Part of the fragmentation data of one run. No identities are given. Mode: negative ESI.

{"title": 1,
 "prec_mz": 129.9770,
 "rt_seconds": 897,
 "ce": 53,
 "ions": [[61.9884, 100], [109.3714, 6], [89.5858, 6], [61.4283, 6], [73.5770, 6], [83.3172, 6], [52.3395, 6], [81.1646, 6], [51.4644, 5]]}

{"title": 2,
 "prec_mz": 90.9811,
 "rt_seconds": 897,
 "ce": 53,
 "ions": [[65.6894, 100], [50.8718, 92]]}

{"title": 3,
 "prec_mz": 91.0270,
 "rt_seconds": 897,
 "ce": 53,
 "ions": [[69.0816, 100], [67.1076, 92]]}

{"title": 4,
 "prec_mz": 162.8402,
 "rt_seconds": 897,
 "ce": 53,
 "ions": [[162.8405, 100], [91.9902, 77], [127.1586, 66], [51.0013, 56], [62.0788, 51]]}

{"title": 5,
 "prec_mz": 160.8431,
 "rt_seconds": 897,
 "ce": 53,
 "ions": [[160.8437, 100], [91.9908, 73], [157.5055, 57], [78.7252, 50], [86.5156, 49], [85.1692, 46], [57.3028, 42], [59.0497, 40], [52.4308, 37]]}

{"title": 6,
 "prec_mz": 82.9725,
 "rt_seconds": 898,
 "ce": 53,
 "ions": [[80.3824, 100]]}

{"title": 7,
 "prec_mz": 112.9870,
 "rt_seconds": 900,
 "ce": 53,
 "ions": [[68.9959, 100]]}

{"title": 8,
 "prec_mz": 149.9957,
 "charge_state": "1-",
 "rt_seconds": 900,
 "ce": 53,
 "ions": [[91.9915, 100], [146.1254, 85], [135.8367, 85], [58.8914, 62]]}

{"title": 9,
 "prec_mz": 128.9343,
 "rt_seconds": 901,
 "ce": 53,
 "ions": [[84.9436, 100], [91.9918, 72], [73.8836, 29], [56.0253, 28]]}

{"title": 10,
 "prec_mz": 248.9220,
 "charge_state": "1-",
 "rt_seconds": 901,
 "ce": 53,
 "ions": [[91.9925, 100], [99.9269, 93], [61.9885, 56], [76.0354, 39]]}

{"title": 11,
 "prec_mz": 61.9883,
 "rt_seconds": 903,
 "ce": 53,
 "ions": [[61.9883, 100]]}

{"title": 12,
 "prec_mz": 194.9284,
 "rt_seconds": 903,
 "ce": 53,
 "ions": [[96.9612, 100], [79.9578, 13]]}

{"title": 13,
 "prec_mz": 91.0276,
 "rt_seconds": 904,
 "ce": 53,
 "ions": [[71.0088, 100]]}

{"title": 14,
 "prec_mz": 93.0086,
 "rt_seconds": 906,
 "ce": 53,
 "ions": [[83.4945, 100], [56.6197, 96], [86.8399, 87], [55.8829, 86], [54.8064, 77]]}

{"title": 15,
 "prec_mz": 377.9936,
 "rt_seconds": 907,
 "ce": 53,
 "ions": [[96.9611, 100], [79.9579, 27], [91.9898, 15], [171.1573, 7], [149.8286, 7], [371.2086, 7], [82.0474, 6], [58.0271, 6], [96.0882, 6], [51.9338, 5]]}

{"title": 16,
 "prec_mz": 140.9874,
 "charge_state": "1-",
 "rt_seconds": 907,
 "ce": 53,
 "ions": [[91.9927, 100], [73.9005, 89], [79.9993, 81], [82.8818, 79]]}

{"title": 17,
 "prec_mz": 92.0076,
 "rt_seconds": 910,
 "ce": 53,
 "ions": [[78.7518, 100], [69.0055, 89], [50.9424, 82]]}

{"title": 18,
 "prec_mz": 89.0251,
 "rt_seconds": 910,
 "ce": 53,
 "ions": [[89.0252, 100], [71.0143, 4], [87.0094, 3], [62.0589, 3]]}

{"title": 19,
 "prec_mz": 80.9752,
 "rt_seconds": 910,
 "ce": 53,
 "ions": [[58.1490, 100], [53.8792, 88]]}

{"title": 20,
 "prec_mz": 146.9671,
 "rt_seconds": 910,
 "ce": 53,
 "ions": [[61.9884, 100], [61.0364, 3], [68.9577, 3], [61.0595, 3]]}

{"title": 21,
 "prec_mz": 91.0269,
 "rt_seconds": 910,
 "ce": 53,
 "ions": [[66.8248, 100], [68.0768, 99], [77.4721, 83], [71.1447, 78], [63.3246, 78], [63.4203, 77], [64.1763, 73]]}

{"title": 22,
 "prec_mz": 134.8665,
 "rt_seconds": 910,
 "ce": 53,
 "ions": [[92.0261, 100], [134.8667, 79], [65.0145, 38], [89.0250, 23], [66.0098, 19], [58.0234, 7]]}

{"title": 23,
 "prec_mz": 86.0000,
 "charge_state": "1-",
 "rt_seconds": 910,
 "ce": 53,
 "ions": [[86.0002, 100], [55.9645, 25], [71.4470, 22], [66.6040, 21], [65.5659, 21], [56.8634, 21], [76.0488, 20], [54.3407, 20], [53.8567, 19]]}

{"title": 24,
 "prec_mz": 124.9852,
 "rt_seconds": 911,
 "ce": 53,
 "ions": [[61.9883, 100], [111.4456, 5], [64.6553, 4], [93.6070, 4], [54.6459, 4]]}

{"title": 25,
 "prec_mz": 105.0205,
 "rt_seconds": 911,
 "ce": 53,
 "ions": [[59.0138, 100], [105.0204, 18], [67.3290, 16], [54.6641, 16], [92.1205, 15], [64.1231, 15], [56.4905, 12], [51.3115, 11]]}

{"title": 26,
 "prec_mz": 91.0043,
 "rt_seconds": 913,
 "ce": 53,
 "ions": [[62.0536, 100], [59.4661, 99], [54.0036, 93]]}

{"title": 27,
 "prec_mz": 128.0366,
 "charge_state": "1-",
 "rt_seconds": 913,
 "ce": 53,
 "ions": [[128.0367, 100], [57.6666, 8], [110.8056, 8], [91.9924, 7], [104.4626, 7], [59.4790, 7], [55.6794, 6]]}

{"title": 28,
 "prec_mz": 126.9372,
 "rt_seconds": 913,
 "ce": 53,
 "ions": [[82.9465, 100], [110.1989, 20], [111.0229, 19], [97.7223, 18], [81.0916, 18], [69.5629, 17], [89.1823, 16]]}

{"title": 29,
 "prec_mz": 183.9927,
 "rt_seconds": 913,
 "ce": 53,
 "ions": [[68.9958, 100], [69.9993, 47], [113.9903, 14], [112.9868, 11], [53.9923, 7]]}

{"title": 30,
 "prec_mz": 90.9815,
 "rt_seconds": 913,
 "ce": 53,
 "ions": [[68.5648, 100], [53.9270, 93], [60.3116, 89], [52.1108, 85]]}

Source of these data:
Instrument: Thermo Q Exactive Orbitrap
Study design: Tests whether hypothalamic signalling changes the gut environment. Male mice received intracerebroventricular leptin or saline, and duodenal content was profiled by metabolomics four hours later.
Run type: pooled QC
Run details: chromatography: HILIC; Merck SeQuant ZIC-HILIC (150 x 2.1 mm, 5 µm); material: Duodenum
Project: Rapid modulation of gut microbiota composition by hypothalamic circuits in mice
